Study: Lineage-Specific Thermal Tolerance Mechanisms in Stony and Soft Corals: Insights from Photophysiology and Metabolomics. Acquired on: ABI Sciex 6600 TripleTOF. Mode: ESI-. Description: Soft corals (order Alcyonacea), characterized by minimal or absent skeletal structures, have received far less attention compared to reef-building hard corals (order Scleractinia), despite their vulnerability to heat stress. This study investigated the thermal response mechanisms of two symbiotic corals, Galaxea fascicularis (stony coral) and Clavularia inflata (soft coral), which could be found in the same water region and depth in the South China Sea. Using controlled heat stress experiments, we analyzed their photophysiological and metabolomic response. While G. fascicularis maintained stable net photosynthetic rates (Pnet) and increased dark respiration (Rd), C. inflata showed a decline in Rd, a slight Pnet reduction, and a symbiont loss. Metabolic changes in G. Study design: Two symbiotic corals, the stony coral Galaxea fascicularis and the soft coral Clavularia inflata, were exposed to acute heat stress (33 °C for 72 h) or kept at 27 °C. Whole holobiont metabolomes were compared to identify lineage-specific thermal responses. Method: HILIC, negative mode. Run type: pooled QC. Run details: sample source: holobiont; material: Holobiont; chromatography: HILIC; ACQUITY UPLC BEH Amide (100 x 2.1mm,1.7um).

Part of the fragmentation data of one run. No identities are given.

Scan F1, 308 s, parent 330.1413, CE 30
peaks = [(61.990, 172), (99.017, 109), (131.083, 188), (170.099, 999)]

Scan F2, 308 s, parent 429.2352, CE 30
peaks = [(61.989, 999), (281.119, 126), (323.156, 45)]

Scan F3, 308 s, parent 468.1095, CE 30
peaks = [(61.989, 999), (242.146, 101)]

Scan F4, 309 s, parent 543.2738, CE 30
peaks = [(59.015, 98), (455.208, 409), (499.251, 999)]

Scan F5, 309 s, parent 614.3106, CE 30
peaks = [(210.073, 999)]

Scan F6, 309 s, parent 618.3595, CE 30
peaks = [(618.287, 222), (618.355, 999), (618.377, 315)]

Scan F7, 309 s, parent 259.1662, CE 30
peaks = [(74.022, 188), (96.956, 859), (130.954, 999), (139.064, 772)]

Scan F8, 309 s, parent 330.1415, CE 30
peaks = [(83.020, 233), (99.022, 254), (131.070, 97), (156.026, 319), (170.092, 999), (183.122, 461)]

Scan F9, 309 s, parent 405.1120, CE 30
peaks = [(61.988, 100), (111.021, 999), (317.161, 450)]

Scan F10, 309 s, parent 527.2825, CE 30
peaks = [(527.306, 999)]

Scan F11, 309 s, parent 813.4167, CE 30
peaks = [(739.370, 25), (769.359, 42), (813.415, 999)]

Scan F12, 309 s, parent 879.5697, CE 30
peaks = [(879.473, 9), (879.505, 36), (879.531, 155), (879.577, 999)]

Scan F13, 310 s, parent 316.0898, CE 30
peaks = [(61.989, 999)]

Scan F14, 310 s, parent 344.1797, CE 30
peaks = [(150.041, 928), (166.086, 488), (247.140, 596), (309.149, 999)]

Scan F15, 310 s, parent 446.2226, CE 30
peaks = [(372.190, 801), (402.193, 999), (416.208, 508)]

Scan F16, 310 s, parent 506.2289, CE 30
peaks = [(99.017, 96), (128.031, 27), (506.235, 999)]

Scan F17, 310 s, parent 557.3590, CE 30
peaks = [(513.335, 999), (557.366, 674)]

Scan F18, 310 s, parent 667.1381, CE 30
peaks = [(343.025, 46), (667.142, 999)]

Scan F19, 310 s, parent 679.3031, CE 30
peaks = [(619.292, 9), (631.282, 18), (649.297, 14), (649.322, 38), (679.311, 999)]

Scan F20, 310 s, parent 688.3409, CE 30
peaks = [(628.355, 986), (644.315, 999)]

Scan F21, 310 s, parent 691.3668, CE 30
peaks = [(61.987, 295), (628.340, 117), (628.364, 999), (628.396, 353), (691.369, 801)]

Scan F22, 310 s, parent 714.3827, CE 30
peaks = [(670.395, 302), (696.414, 62), (714.386, 999)]

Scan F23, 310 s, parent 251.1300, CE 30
peaks = [(61.989, 999)]

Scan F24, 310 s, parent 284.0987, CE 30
peaks = [(61.991, 999)]

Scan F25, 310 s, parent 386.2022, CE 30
peaks = [(59.013, 127), (61.988, 999), (88.039, 414), (142.976, 264)]

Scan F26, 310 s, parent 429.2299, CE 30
peaks = [(61.989, 999), (135.046, 55), (323.161, 141), (411.216, 96)]

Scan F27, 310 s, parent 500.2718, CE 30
peaks = [(285.184, 187), (295.132, 999), (313.140, 98), (352.153, 156), (465.247, 239), (482.258, 395)]

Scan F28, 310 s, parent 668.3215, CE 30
peaks = [(338.157, 65), (668.331, 999)]

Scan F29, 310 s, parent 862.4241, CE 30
peaks = [(862.397, 97), (862.432, 999)]

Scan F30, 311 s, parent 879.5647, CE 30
peaks = [(849.352, 14), (879.568, 999)]
